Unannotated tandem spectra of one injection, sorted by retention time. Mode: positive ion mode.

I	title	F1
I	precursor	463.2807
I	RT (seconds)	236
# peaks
[86.0940,216]
[110.0678,21]
[120.0772,1000]
[121.0803,97]
[130.0464,23]
[132.0977,29]
[147.0715,24]
[191.1129,765]
[192.1159,104]
[219.1072,299]
[220.1100,43]
[223.1495,26]
[233.1595,90]
[245.1795,164]
[246.1832,24]
[251.1440,30]
[261.1530,26]

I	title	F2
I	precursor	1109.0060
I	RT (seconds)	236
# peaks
[183.1444,150]
[211.1387,238]
[212.0975,393]
[309.1483,64]
[316.1428,94]
[318.1734,81]
[413.1933,73]
[415.2243,947]
[416.2272,230]
[422.2297,131]
[527.2332,113]
[546.2612,103]
[737.3655,94]
[845.3906,137]
[845.8915,107]
[950.9362,504]
[951.4377,451]
[951.9391,258]
[952.4392,113]
[1006.4625,64]
[1007.4705,71]
[1109.0061,1000]

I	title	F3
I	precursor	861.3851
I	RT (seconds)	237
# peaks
[120.0767,48]
[136.0716,204]
[157.0929,103]
[166.0819,62]
[183.1440,53]
[185.0869,241]
[211.1390,37]
[253.1113,169]
[268.1590,49]
[299.1317,395]
[300.1347,84]
[327.1260,539]
[328.1288,112]
[332.1520,48]
[350.1622,1000]
[351.1659,231]
[369.2041,65]
[421.1978,86]
[426.1913,146]
[427.1953,43]
[497.2602,84]
[660.3183,62]

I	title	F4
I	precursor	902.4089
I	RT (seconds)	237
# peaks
[120.0774,166]
[136.0715,80]
[199.1022,83]
[207.1074,103]
[227.0968,217]
[235.1015,384]
[236.1049,56]
[243.1278,55]
[283.1372,75]
[323.1642,32]
[337.1466,38]
[340.1785,37]
[358.1883,1000]
[359.1912,179]
[382.1668,453]
[383.1696,107]
[517.2327,62]
[521.2486,162]
[522.2505,55]
[545.2256,78]
[640.3507,56]
[902.4073,95]

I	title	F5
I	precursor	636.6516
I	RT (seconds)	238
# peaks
[86.0925,94]
[102.0500,93]
[110.0662,138]
[115.0817,93]
[155.0857,102]
[226.1088,170]
[228.1245,80]
[244.0829,152]
[266.1133,267]
[305.1268,76]
[322.1739,115]
[323.1328,224]
[331.1611,120]
[355.1468,170]
[358.1221,79]
[395.6798,178]
[396.1809,72]
[408.2183,252]
[435.2546,95]
[436.2129,1000]
[437.2155,236]
[533.2610,72]

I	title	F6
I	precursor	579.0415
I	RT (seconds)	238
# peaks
[70.0621,71]
[120.0752,1000]
[121.0784,90]
[129.0965,184]
[141.0959,63]
[147.1066,51]
[169.0900,71]
[186.1149,75]
[199.0992,171]
[201.1152,58]
[217.1242,265]
[219.1396,97]
[227.0931,290]
[234.1353,122]
[245.1178,118]
[247.1340,49]
[267.1381,362]
[268.1425,85]
[295.1321,257]
[296.1355,56]
[326.1577,109]
[394.1956,95]

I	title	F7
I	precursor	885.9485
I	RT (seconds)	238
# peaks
[101.0666,310]
[136.0690,662]
[183.1420,195]
[186.0783,177]
[249.1494,946]
[268.1546,185]
[277.1432,430]
[292.1174,275]
[351.1894,334]
[379.1818,243]
[405.1970,504]
[462.2156,312]
[478.2481,257]
[489.2459,240]
[654.8424,199]
[738.3719,265]
[747.3776,388]
[747.8799,305]
[771.4092,179]
[772.3681,886]
[773.3719,320]
[885.9489,1000]

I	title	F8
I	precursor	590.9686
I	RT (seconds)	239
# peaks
[86.0929,260]
[120.0745,399]
[129.0969,311]
[136.0693,1000]
[155.0737,302]
[159.0849,168]
[183.1408,500]
[186.0794,196]
[201.1167,163]
[211.1357,174]
[249.1496,325]
[256.1314,209]
[268.1533,219]
[284.1274,296]
[335.2244,223]
[351.1908,232]
[368.2144,188]
[386.6872,168]
[399.1505,239]
[460.2351,234]
[478.2422,384]
[489.2492,229]

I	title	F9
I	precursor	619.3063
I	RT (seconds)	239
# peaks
[120.0746,783]
[141.0951,98]
[169.0888,141]
[199.0982,97]
[204.1248,150]
[217.1234,337]
[219.1389,1000]
[220.1420,157]
[227.0920,396]
[245.1171,209]
[247.1327,597]
[248.1358,103]
[318.1664,101]
[326.1562,340]
[351.1869,260]
[374.1541,80]
[450.2508,129]
[460.7268,182]
[461.2285,114]
[473.2180,113]
[496.2434,123]
[496.7451,82]

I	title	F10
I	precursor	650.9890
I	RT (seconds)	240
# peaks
[120.0745,1000]
[121.0775,90]
[129.0952,154]
[141.0948,149]
[169.0889,185]
[186.1151,85]
[199.0977,156]
[199.1335,59]
[217.1231,350]
[219.1389,875]
[220.1420,139]
[227.0922,408]
[228.0943,72]
[243.1241,55]
[244.0829,57]
[245.1172,152]
[247.1330,361]
[248.1356,87]
[316.1529,72]
[318.1660,72]
[326.1564,176]
[333.1763,53]

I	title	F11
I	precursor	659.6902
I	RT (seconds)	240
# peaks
[84.0396,119]
[86.0925,156]
[101.0655,160]
[120.0739,177]
[129.0953,948]
[130.0586,326]
[159.0838,1000]
[160.0872,137]
[200.1303,288]
[231.1582,205]
[298.1045,190]
[315.1311,175]
[439.7258,468]
[440.2285,227]
[496.2663,270]
[496.7664,200]
[539.2877,242]
[539.7894,143]
[595.8257,262]
[596.3287,152]
[652.3668,189]
[652.8669,114]

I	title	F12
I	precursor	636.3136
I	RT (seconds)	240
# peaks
[86.0915,154]
[102.0503,120]
[110.0653,169]
[115.0799,115]
[120.0749,236]
[155.0831,125]
[171.1026,137]
[213.1130,157]
[226.1071,159]
[228.1228,229]
[266.1125,291]
[322.1732,128]
[323.1308,195]
[331.1571,129]
[355.1457,205]
[395.6787,183]
[399.6596,204]
[408.2155,243]
[435.2539,123]
[436.2095,1000]
[437.2141,240]
[574.2382,201]

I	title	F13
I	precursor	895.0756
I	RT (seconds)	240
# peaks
[120.0743,193]
[159.1049,142]
[187.0988,144]
[226.1080,148]
[295.1268,169]
[296.1466,153]
[323.1568,465]
[392.1750,632]
[393.1776,149]
[395.2105,205]
[410.1850,396]
[491.2393,333]
[526.2469,231]
[543.2887,161]
[580.7296,157]
[640.3369,1000]
[641.3399,371]
[673.3049,171]
[685.7929,202]
[686.2949,173]
[882.8945,211]
[883.3981,207]

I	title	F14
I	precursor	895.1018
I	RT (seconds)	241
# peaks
[120.0776,166]
[159.1097,162]
[226.1140,153]
[295.1353,185]
[296.1555,147]
[323.1662,436]
[392.1868,650]
[393.1888,149]
[395.2223,229]
[410.1973,422]
[491.2535,317]
[526.2615,235]
[543.3055,160]
[580.7475,163]
[601.3247,407]
[640.3568,1000]
[641.3592,377]
[673.3284,176]
[685.8136,223]
[686.3140,168]
[882.9205,192]
[883.4229,199]

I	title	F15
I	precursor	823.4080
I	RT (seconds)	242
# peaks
[120.0784,399]
[201.1200,210]
[217.1298,310]
[245.1237,437]
[267.1446,608]
[295.1389,1000]
[296.1459,253]
[300.1874,272]
[323.1668,208]
[360.1862,396]
[392.1871,345]
[394.2064,500]
[395.2151,218]
[410.1971,198]
[465.2422,149]
[467.2489,120]
[473.2043,131]
[523.2486,132]
[589.3069,131]
[640.3557,263]
[775.3779,153]
[821.4243,520]

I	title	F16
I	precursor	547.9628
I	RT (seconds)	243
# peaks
[70.0653,63]
[120.0805,1000]
[121.0835,100]
[129.1019,200]
[141.1021,63]
[169.0973,91]
[186.1242,125]
[199.1082,119]
[217.1339,250]
[219.1495,93]
[227.1030,240]
[245.1292,121]
[247.1441,56]
[258.1457,60]
[267.1499,370]
[268.1541,76]
[295.1452,250]
[296.1486,51]
[326.1722,110]
[394.2139,82]
[461.2734,96]
[467.2571,89]

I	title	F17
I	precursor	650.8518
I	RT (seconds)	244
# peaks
[70.0650,70]
[133.0601,62]
[136.0754,64]
[155.0810,124]
[173.1283,241]
[183.1490,124]
[201.1233,421]
[213.0869,130]
[217.1336,81]
[230.1135,1000]
[231.1160,120]
[245.1284,94]
[252.1345,98]
[300.1920,267]
[301.1955,51]
[337.2239,329]
[338.2271,66]
[365.2191,237]
[366.2221,59]
[399.2035,68]
[594.3248,135]
[609.3391,100]

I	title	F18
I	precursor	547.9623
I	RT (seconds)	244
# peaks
[70.0649,75]
[120.0802,1000]
[121.0829,78]
[129.1016,188]
[141.1019,58]
[169.0970,76]
[186.1234,107]
[199.1073,114]
[217.1338,256]
[219.1489,86]
[227.1030,241]
[245.1282,115]
[247.1434,48]
[267.1493,329]
[268.1531,59]
[295.1444,219]
[326.1718,105]
[333.1923,44]
[376.2148,46]
[394.2133,78]
[461.2725,47]
[467.2572,46]

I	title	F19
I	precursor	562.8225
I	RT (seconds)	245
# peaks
[86.0963,121]
[120.0797,91]
[136.0749,1000]
[137.0785,65]
[159.0905,56]
[171.1132,55]
[171.1515,67]
[172.1080,64]
[193.0967,93]
[199.1439,71]
[240.0998,57]
[243.1309,60]
[245.1138,145]
[249.1609,97]
[258.1084,77]
[285.1921,55]
[302.2181,54]
[334.1776,107]
[342.1827,76]
[371.1931,77]
[415.3031,70]
[543.3632,126]

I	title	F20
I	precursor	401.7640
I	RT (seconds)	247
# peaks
[70.0651,159]
[110.0706,539]
[138.0640,43]
[166.0612,304]
[178.1335,179]
[183.1475,173]
[211.1449,73]
[223.1547,472]
[224.1577,102]
[229.1564,278]
[233.1361,54]
[234.1238,267]
[251.1498,1000]
[252.1524,154]
[261.1332,164]
[279.1469,109]
[330.1870,36]
[346.2243,47]
[364.2334,226]
[365.2365,53]
[376.1975,210]
[377.2023,61]

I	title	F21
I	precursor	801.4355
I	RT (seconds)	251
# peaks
[86.0964,39]
[136.0750,49]
[173.1282,181]
[183.1482,108]
[195.1124,64]
[201.1225,352]
[211.1435,115]
[217.1320,68]
[226.1181,71]
[235.1441,40]
[300.1915,264]
[301.1942,49]
[308.1964,117]
[330.2024,187]
[331.2046,48]
[340.1611,162]
[409.2443,45]
[427.2546,1000]
[428.2589,216]
[429.2587,51]
[453.2446,61]
[463.2547,49]

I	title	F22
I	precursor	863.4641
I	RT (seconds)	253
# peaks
[120.0785,35]
[136.0743,48]
[147.0751,145]
[173.1282,33]
[201.1237,111]
[212.1031,41]
[227.1039,49]
[244.1289,1000]
[245.1308,153]
[281.1235,33]
[299.1333,43]
[300.1919,141]
[337.2219,59]
[365.2196,68]
[394.2094,31]
[412.2187,32]
[463.2535,39]
[609.3388,55]
[655.3408,55]
[707.3693,30]
[776.4296,48]
[863.4622,51]

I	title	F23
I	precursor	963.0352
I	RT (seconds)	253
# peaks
[197.1295,120]
[199.1071,153]
[280.1660,64]
[296.1961,169]
[298.1759,632]
[299.1778,108]
[369.2487,184]
[379.2324,64]
[395.2639,104]
[397.2441,1000]
[398.2481,223]
[468.3193,175]
[469.3231,64]
[478.3018,124]
[496.3123,950]
[497.3151,241]
[583.3221,90]
[714.8802,485]
[715.3812,386]
[715.8827,157]
[846.4418,102]
[963.0341,498]

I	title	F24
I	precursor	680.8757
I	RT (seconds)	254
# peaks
[70.0649,73]
[110.0703,122]
[129.0644,31]
[159.0912,32]
[171.0759,63]
[183.1481,46]
[189.0868,92]
[211.1420,38]
[217.0815,201]
[223.1537,43]
[229.1539,1000]
[230.1576,158]
[251.1495,81]
[316.1503,55]
[343.1613,36]
[365.1933,56]
[445.1921,41]
[478.2756,34]
[494.2323,40]
[559.2343,59]
[607.3221,36]
[672.3199,52]

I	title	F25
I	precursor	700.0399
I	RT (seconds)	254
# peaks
[120.0798,1000]
[121.0828,91]
[129.1012,112]
[141.1010,71]
[169.0959,123]
[186.1218,59]
[199.1066,145]
[217.1322,329]
[218.1371,61]
[219.1495,92]
[227.1018,278]
[245.1278,140]
[247.1444,58]
[267.1481,824]
[268.1524,158]
[295.1439,568]
[296.1466,137]
[326.1705,156]
[394.2103,170]
[694.8741,172]
[695.3756,127]
[695.8747,59]

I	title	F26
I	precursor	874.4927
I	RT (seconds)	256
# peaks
[86.0954,283]
[120.0797,1000]
[169.1326,480]
[185.1636,729]
[197.1275,376]
[213.1588,651]
[226.1174,255]
[233.1636,236]
[245.1847,675]
[261.1592,214]
[310.2108,396]
[354.2123,329]
[425.2490,225]
[524.3171,314]
[649.3448,335]
[649.6808,315]
[650.0161,219]
[673.0262,252]
[673.3597,324]
[743.7435,302]
[744.0768,396]
[744.4111,294]

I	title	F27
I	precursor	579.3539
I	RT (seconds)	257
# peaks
[86.0953,107]
[110.0702,262]
[130.0487,439]
[147.0753,652]
[183.1481,185]
[211.1433,228]
[223.1540,90]
[251.1497,162]
[260.1592,284]
[324.2266,72]
[347.1811,222]
[348.1708,72]
[365.1926,1000]
[366.1956,195]
[393.2357,163]
[393.7376,76]
[450.2800,67]
[470.2971,67]
[478.2760,522]
[479.2777,139]
[489.2833,69]
[575.3281,103]

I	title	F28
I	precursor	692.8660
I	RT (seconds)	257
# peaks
[120.0797,805]
[204.1332,90]
[217.1324,164]
[219.1480,77]
[227.1015,266]
[245.1273,158]
[247.1428,76]
[267.1481,994]
[268.1519,217]
[295.1431,1000]
[296.1463,210]
[326.1700,274]
[351.2016,191]
[394.2115,311]
[395.2148,90]
[450.2696,102]
[460.7464,110]
[471.2221,97]
[473.2375,99]
[570.2901,75]
[676.3645,458]
[677.3673,193]

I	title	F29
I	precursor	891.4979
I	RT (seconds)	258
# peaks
[136.0744,590]
[169.1325,200]
[181.0962,389]
[183.1484,164]
[197.1274,206]
[211.1431,176]
[258.1074,151]
[264.1324,106]
[275.1013,176]
[292.1281,1000]
[293.1311,185]
[310.2115,119]
[342.2377,433]
[421.1703,732]
[422.1730,189]
[617.2904,139]
[681.4158,362]
[681.9175,278]
[682.4175,128]
[730.3747,198]
[745.9382,105]
[891.4982,928]

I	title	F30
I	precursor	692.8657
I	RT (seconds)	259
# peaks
[120.0796,875]
[121.0827,76]
[204.1330,101]
[217.1324,177]
[219.1478,83]
[227.1014,299]
[245.1273,161]
[247.1427,72]
[267.1480,1000]
[268.1515,216]
[295.1429,972]
[296.1461,209]
[326.1697,299]
[351.2012,195]
[394.2113,275]
[395.2142,82]
[450.2691,107]
[460.7458,97]
[471.2223,98]
[473.2368,95]
[676.3639,427]
[677.3666,181]

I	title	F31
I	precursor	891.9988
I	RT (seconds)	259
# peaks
[136.0744,650]
[169.1323,207]
[181.0960,372]
[183.1483,179]
[197.1273,210]
[211.1429,188]
[258.1076,154]
[275.1013,182]
[292.1281,1000]
[293.1311,147]
[295.1399,94]
[310.2112,116]
[342.2377,418]
[392.1909,164]
[421.1701,720]
[422.1729,150]
[617.2917,128]
[681.4162,315]
[681.9175,213]
[682.4196,122]
[730.3730,173]
[891.9978,813]

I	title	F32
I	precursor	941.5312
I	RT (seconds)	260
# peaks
[136.0741,362]
[169.1319,104]
[181.0956,219]
[197.1268,108]
[211.1423,111]
[231.1685,123]
[275.1010,101]
[292.1272,613]
[293.1299,96]
[421.1696,505]
[422.1725,111]
[441.3045,212]
[615.8671,116]
[617.2892,119]
[730.3728,185]
[730.9483,198]
[731.4500,155]
[825.9484,181]
[826.4501,164]
[882.4906,151]
[882.9918,140]
[941.5320,1000]

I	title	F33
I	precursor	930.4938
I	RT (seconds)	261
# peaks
[120.0794,356]
[143.1161,377]
[171.1112,262]
[233.1271,734]
[245.1839,324]
[261.1221,502]
[261.1581,249]
[268.1640,264]
[613.7983,553]
[614.3001,319]
[649.3184,1000]
[649.8192,572]
[650.3185,247]
[722.8510,382]
[723.3538,225]
[734.3704,474]
[734.8672,292]
[807.9037,233]
[808.4040,221]
[844.9404,377]
[845.4437,407]
[930.4943,310]

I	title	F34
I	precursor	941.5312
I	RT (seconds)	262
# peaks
[136.0740,456]
[169.1318,131]
[181.0955,272]
[197.1269,127]
[211.1424,135]
[231.1685,147]
[275.1005,120]
[292.1272,709]
[293.1302,110]
[421.1693,559]
[422.1725,121]
[441.3046,232]
[615.8672,133]
[617.2892,133]
[730.3729,197]
[730.9481,217]
[731.4499,168]
[825.9484,199]
[826.4503,177]
[882.4905,154]
[882.9918,149]
[941.5316,1000]

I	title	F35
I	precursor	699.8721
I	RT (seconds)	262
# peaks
[120.0793,849]
[121.0822,70]
[217.1318,170]
[218.1472,142]
[219.1476,88]
[227.1006,262]
[245.1261,165]
[247.1424,74]
[267.1474,1000]
[268.1511,180]
[295.1421,926]
[296.1453,211]
[326.1687,272]
[365.2159,196]
[394.2096,240]
[395.2122,80]
[464.2823,92]
[467.7529,78]
[471.2210,83]
[473.2360,83]
[690.3777,375]
[691.3791,153]

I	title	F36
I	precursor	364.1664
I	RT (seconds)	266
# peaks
[103.0525,219]
[120.0789,1000]
[121.0827,97]
[171.0784,43]
[221.0926,29]
[222.0989,78]
[228.1003,44]
[230.1004,27]
[235.0898,26]
[262.1208,51]
[275.1270,45]
[284.1319,34]
[285.1245,62]
[317.1356,68]
[319.0967,28]
[326.1423,499]
[327.1449,35]
[335.1530,37]
[340.1375,43]
[341.1479,46]
[349.1446,74]
[358.1577,27]

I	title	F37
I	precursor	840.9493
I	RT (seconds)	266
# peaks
[169.1315,212]
[197.1271,232]
[199.1055,303]
[227.1006,912]
[230.1124,228]
[245.1127,221]
[249.1242,204]
[296.1954,575]
[326.1684,562]
[342.1796,204]
[395.2623,313]
[409.2066,260]
[455.2612,295]
[475.2191,1000]
[476.2201,233]
[508.2742,212]
[525.2993,408]
[583.3194,886]
[584.3224,397]
[606.3582,338]
[624.3663,782]
[625.3716,282]

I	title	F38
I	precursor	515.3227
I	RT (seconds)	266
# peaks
[110.0704,45]
[126.0201,218]
[159.1141,69]
[185.1307,58]
[199.1460,111]
[208.0621,181]
[209.1312,89]
[211.1455,76]
[213.1623,107]
[227.1407,178]
[227.1782,69]
[229.1547,59]
[319.2388,242]
[320.2434,56]
[337.2501,558]
[338.2539,131]
[347.1806,50]
[365.1880,112]
[462.2629,1000]
[463.2679,212]
[464.2654,60]
[478.2752,64]

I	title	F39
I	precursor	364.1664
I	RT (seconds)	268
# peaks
[103.0518,92]
[120.0793,1000]
[121.0825,103]
[228.1019,73]
[262.1216,66]
[319.0966,57]
[326.1424,369]
[335.1531,60]
[340.1377,58]

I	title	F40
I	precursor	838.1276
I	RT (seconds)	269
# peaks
[173.1254,69]
[197.1266,70]
[226.1163,127]
[245.1111,1000]
[246.1149,128]
[296.1946,85]
[340.1584,208]
[342.1771,159]
[355.1559,69]
[425.2468,92]
[427.2688,76]
[453.2406,233]
[455.2615,188]
[472.2893,91]
[583.3189,372]
[584.3226,140]
[635.3428,78]
[638.3462,164]
[653.3558,224]
[654.3606,83]
[827.4224,151]
[828.4252,85]

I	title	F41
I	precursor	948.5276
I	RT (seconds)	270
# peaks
[136.0735,248]
[169.1315,246]
[197.1263,243]
[211.1417,196]
[231.1677,241]
[279.1311,706]
[292.1259,246]
[307.1261,816]
[310.2092,171]
[436.1682,494]
[441.3034,327]
[615.8661,203]
[616.3663,161]
[632.2861,185]
[730.9449,359]
[731.4463,287]
[731.9501,156]
[745.3701,240]
[833.4473,187]
[833.9470,176]
[889.9885,160]
[948.5278,1000]

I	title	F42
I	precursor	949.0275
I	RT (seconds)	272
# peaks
[136.0737,337]
[169.1313,297]
[183.1470,173]
[197.1258,356]
[211.1417,262]
[231.1679,330]
[279.1310,997]
[292.1268,231]
[307.1256,1000]
[310.2088,189]
[436.1673,601]
[441.3034,409]
[559.3231,172]
[615.8646,235]
[632.2875,234]
[730.9431,373]
[731.4471,251]
[745.3702,232]
[833.4477,189]
[833.9476,169]
[889.9882,170]
[949.0275,838]

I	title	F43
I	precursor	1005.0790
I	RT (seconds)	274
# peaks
[120.0791,242]
[136.0721,195]
[183.1453,126]
[197.1267,152]
[199.1791,154]
[211.1411,152]
[226.1159,211]
[227.1734,294]
[259.1253,138]
[278.1462,131]
[292.1251,182]
[323.1656,265]
[342.2379,262]
[421.1687,152]
[430.2226,203]
[527.2764,1000]
[528.2808,297]
[647.3293,212]
[648.3281,135]
[674.3387,144]
[942.8170,131]
[1005.0685,297]

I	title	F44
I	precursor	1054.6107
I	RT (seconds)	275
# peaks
[136.0736,163]
[199.1783,123]
[211.1413,79]
[227.1727,230]
[258.1051,106]
[292.1260,249]
[390.2345,119]
[421.1671,239]
[441.3026,209]
[518.2919,172]
[534.2510,130]
[619.3381,93]
[647.3333,480]
[648.3367,158]
[730.9447,87]
[843.4525,95]
[939.0277,126]
[939.5293,118]
[956.5353,122]
[995.5693,98]
[996.0714,99]
[1054.6100,1000]

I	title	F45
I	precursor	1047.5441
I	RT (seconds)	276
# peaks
[136.0734,300]
[183.1475,270]
[211.1412,288]
[227.1723,380]
[292.1258,444]
[339.1993,1000]
[344.1231,292]
[410.2347,477]
[421.1672,369]
[441.3029,300]
[557.3016,302]
[585.2628,307]
[591.3433,281]
[647.3326,576]
[656.3005,905]
[657.3035,302]
[801.4778,469]
[803.3676,677]
[804.3700,314]
[916.4502,590]
[917.4538,295]
[1047.5422,639]

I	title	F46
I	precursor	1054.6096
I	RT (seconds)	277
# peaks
[136.0736,195]
[199.1781,144]
[227.1726,266]
[258.1054,121]
[292.1261,290]
[390.2347,135]
[407.2614,88]
[421.1675,270]
[441.3027,237]
[518.2919,194]
[534.2507,145]
[619.3378,113]
[647.3332,535]
[648.3365,179]
[730.9437,99]
[843.4521,101]
[939.0281,123]
[939.5300,121]
[956.5359,131]
[995.5690,94]
[996.0714,97]
[1054.6105,1000]

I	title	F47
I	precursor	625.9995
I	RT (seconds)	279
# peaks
[136.0732,36]
[188.0656,44]
[205.0945,30]
[211.1423,26]
[251.1471,23]
[355.2614,25]
[394.9728,26]
[477.9819,28]
[539.9949,45]
[541.0031,95]
[558.0062,34]
[559.0129,32]
[622.0204,173]
[623.0245,1000]
[624.0239,175]

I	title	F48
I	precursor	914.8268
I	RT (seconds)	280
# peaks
[199.1058,225]
[226.1152,274]
[227.0996,752]
[249.1227,211]
[296.1933,209]
[326.1666,513]
[340.1573,444]
[342.1765,263]
[453.2397,502]
[455.2585,346]
[475.2165,924]
[476.2201,225]
[537.2950,156]
[540.2701,159]
[583.3170,1000]
[584.3197,369]
[635.3439,219]
[638.3420,348]
[653.3541,818]
[654.3560,282]
[809.4097,180]
[908.4792,169]

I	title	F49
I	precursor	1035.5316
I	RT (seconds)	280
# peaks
[120.0787,192]
[159.1099,95]
[212.1364,125]
[226.1157,101]
[295.1374,118]
[296.1573,106]
[323.1679,383]
[392.1884,550]
[393.1894,130]
[395.2245,164]
[410.1982,337]
[491.2543,326]
[509.2658,112]
[526.2640,151]
[543.3068,140]
[640.3580,1000]
[641.3615,320]
[673.3280,148]
[809.3698,101]
[922.4512,151]
[942.8103,116]
[943.1473,104]

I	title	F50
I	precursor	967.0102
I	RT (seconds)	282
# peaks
[197.1255,230]
[199.1056,225]
[217.1310,223]
[227.0994,646]
[235.1412,296]
[245.1254,234]
[249.1233,246]
[263.1357,199]
[296.1928,261]
[326.1667,409]
[340.1573,194]
[342.1764,274]
[455.2594,372]
[475.2167,754]
[476.2198,206]
[537.2955,189]
[583.3173,1000]
[584.3202,320]
[638.3426,399]
[809.4105,188]
[887.9559,199]
[888.4574,227]

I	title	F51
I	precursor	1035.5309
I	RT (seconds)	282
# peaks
[120.0792,193]
[187.1051,117]
[212.1372,102]
[295.1386,132]
[296.1558,112]
[323.1676,419]
[392.1889,558]
[393.1895,117]
[395.2239,179]
[410.1991,348]
[491.2559,341]
[492.2597,102]
[509.2654,112]
[526.2635,193]
[543.3056,152]
[640.3579,1000]
[641.3626,362]
[673.3271,161]
[787.4237,97]
[922.4490,144]
[942.8135,100]
[943.1475,108]

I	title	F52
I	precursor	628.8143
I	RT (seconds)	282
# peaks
[72.0787,62]
[120.0781,1000]
[121.0802,123]
[136.0764,59]
[199.1037,141]
[217.1318,210]
[219.1445,59]
[223.1060,287]
[224.1088,68]
[227.0991,425]
[228.1019,80]
[245.1251,215]
[247.1373,61]
[267.1460,318]
[268.1457,109]
[295.1392,294]
[296.1457,67]
[316.1645,86]
[326.1682,205]
[394.2082,125]
[465.2480,60]
[471.2184,108]

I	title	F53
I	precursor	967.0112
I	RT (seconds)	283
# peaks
[136.0732,602]
[169.1309,458]
[197.1252,499]
[217.1307,274]
[227.0996,814]
[231.1666,440]
[235.1410,324]
[296.1930,330]
[299.2039,308]
[326.1665,517]
[342.1765,358]
[455.2585,398]
[475.2162,904]
[583.3160,1000]
[584.3185,379]
[638.3428,435]
[798.4139,289]
[872.4475,262]
[887.9564,278]
[888.4574,263]
[928.4877,348]
[928.9869,370]

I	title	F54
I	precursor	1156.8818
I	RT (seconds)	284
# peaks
[201.1206,379]
[226.1156,311]
[300.1883,896]
[340.1569,1000]
[453.2407,550]
[463.2504,385]
[583.3178,391]
[638.3419,521]
[707.3681,308]
[828.4528,543]
[828.9534,511]
[835.4618,394]
[835.9615,337]
[896.5025,382]
[896.8340,495]
[897.1677,406]
[901.5062,413]
[968.0112,532]
[968.5116,574]
[969.0117,389]
[1032.5968,654]
[1033.5968,407]

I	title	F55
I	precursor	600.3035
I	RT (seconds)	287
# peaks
[120.0788,1000]
[121.0827,123]
[166.0837,297]
[169.0946,83]
[199.1057,238]
[217.1298,269]
[227.1003,482]
[228.1019,112]
[245.1271,238]
[247.1412,87]
[265.1514,136]
[267.1464,495]
[268.1487,125]
[295.1402,514]
[296.1439,181]
[298.1725,83]
[316.1621,89]
[326.1660,180]
[392.1919,94]
[394.2093,193]
[465.2348,106]
[471.2190,123]

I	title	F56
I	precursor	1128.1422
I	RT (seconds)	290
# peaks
[120.0786,172]
[136.0741,169]
[211.1406,237]
[233.1608,367]
[261.1563,970]
[292.1254,266]
[374.2393,699]
[375.2422,169]
[405.2065,247]
[421.1673,280]
[441.3005,477]
[455.2589,217]
[537.2979,299]
[601.3265,1000]
[602.3285,448]
[603.3350,236]
[638.3470,181]
[665.3601,263]
[794.3976,546]
[795.3953,207]
[1032.5956,166]
[1128.1411,857]

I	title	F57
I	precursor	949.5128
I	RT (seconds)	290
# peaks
[120.0782,108]
[197.1262,86]
[201.1193,170]
[216.0959,151]
[226.1152,117]
[245.1104,1000]
[246.1121,83]
[300.1878,174]
[340.1576,132]
[342.1782,145]
[392.1880,78]
[410.1969,75]
[453.2393,88]
[455.2608,142]
[463.2519,97]
[583.3163,349]
[584.3171,124]
[609.3326,81]
[638.3432,131]
[640.3602,78]
[827.4182,186]
[828.4244,134]

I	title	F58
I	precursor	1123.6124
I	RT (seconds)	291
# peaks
[86.0945,264]
[120.0783,409]
[136.0731,318]
[169.1311,419]
[197.1252,487]
[211.1406,287]
[213.1565,356]
[231.1672,510]
[261.1569,341]
[292.1265,392]
[310.2080,420]
[421.1654,324]
[441.3015,492]
[601.3261,1000]
[602.3270,362]
[730.9436,516]
[731.4449,426]
[743.7351,266]
[830.7836,287]
[1008.5356,314]
[1008.8689,250]
[1094.6571,298]

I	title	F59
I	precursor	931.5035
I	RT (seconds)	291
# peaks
[86.0951,340]
[136.0733,621]
[143.1152,816]
[169.1310,457]
[171.1103,361]
[197.1259,400]
[231.1675,1000]
[233.1250,740]
[261.1202,511]
[292.1253,369]
[441.2997,341]
[613.7956,570]
[649.3151,962]
[649.8165,685]
[722.8458,590]
[723.3479,418]
[734.3652,397]
[734.8644,345]
[779.3895,562]
[779.8891,443]
[835.9295,431]
[836.4310,383]

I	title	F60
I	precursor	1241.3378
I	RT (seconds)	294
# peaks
[441.3020,955]
[649.3155,917]
[649.8167,631]
[722.8478,524]
[730.9446,920]
[731.4461,584]
[734.3655,775]
[734.8668,697]
[807.8969,687]
[808.4012,666]
[864.4412,963]
[864.9427,801]
[865.4430,494]
[920.9811,701]
[921.4854,658]
[1094.6594,510]
[1131.0623,782]
[1131.5613,1000]
[1132.0624,691]
[1151.6809,900]
[1152.6835,579]
[1241.3341,683]

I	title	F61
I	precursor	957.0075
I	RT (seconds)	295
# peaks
[199.1045,257]
[217.1310,233]
[226.1154,336]
[227.0996,768]
[245.1252,270]
[249.1228,308]
[263.1360,225]
[326.1667,518]
[340.1574,704]
[342.1766,301]
[365.2144,314]
[453.2403,358]
[455.2596,373]
[475.2163,964]
[583.3159,1000]
[584.3199,359]
[638.3416,423]
[809.4093,243]
[867.9523,248]
[868.4523,240]
[908.4753,244]
[933.5272,315]

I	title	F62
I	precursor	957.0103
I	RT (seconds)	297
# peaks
[150.0560,242]
[199.1053,269]
[217.1308,236]
[226.1154,298]
[227.0994,855]
[245.1255,286]
[249.1240,324]
[326.1672,488]
[340.1572,781]
[342.1765,327]
[365.2147,315]
[453.2411,358]
[455.2581,498]
[475.2158,895]
[476.2213,280]
[537.2923,230]
[583.3166,1000]
[584.3206,358]
[609.3329,242]
[638.3406,427]
[809.4110,245]
[933.5297,320]

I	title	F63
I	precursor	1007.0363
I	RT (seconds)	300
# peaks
[199.1056,216]
[201.1203,331]
[226.1157,210]
[227.0998,713]
[249.1227,264]
[300.1889,575]
[326.1671,489]
[340.1584,516]
[342.1765,225]
[365.2156,191]
[453.2411,333]
[455.2591,300]
[463.2472,250]
[475.2162,990]
[476.2196,245]
[583.3165,1000]
[584.3199,341]
[609.3331,187]
[638.3427,356]
[707.3673,196]
[908.4758,237]
[933.5295,202]

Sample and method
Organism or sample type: Mus musculus
Mass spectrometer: impact
Preparation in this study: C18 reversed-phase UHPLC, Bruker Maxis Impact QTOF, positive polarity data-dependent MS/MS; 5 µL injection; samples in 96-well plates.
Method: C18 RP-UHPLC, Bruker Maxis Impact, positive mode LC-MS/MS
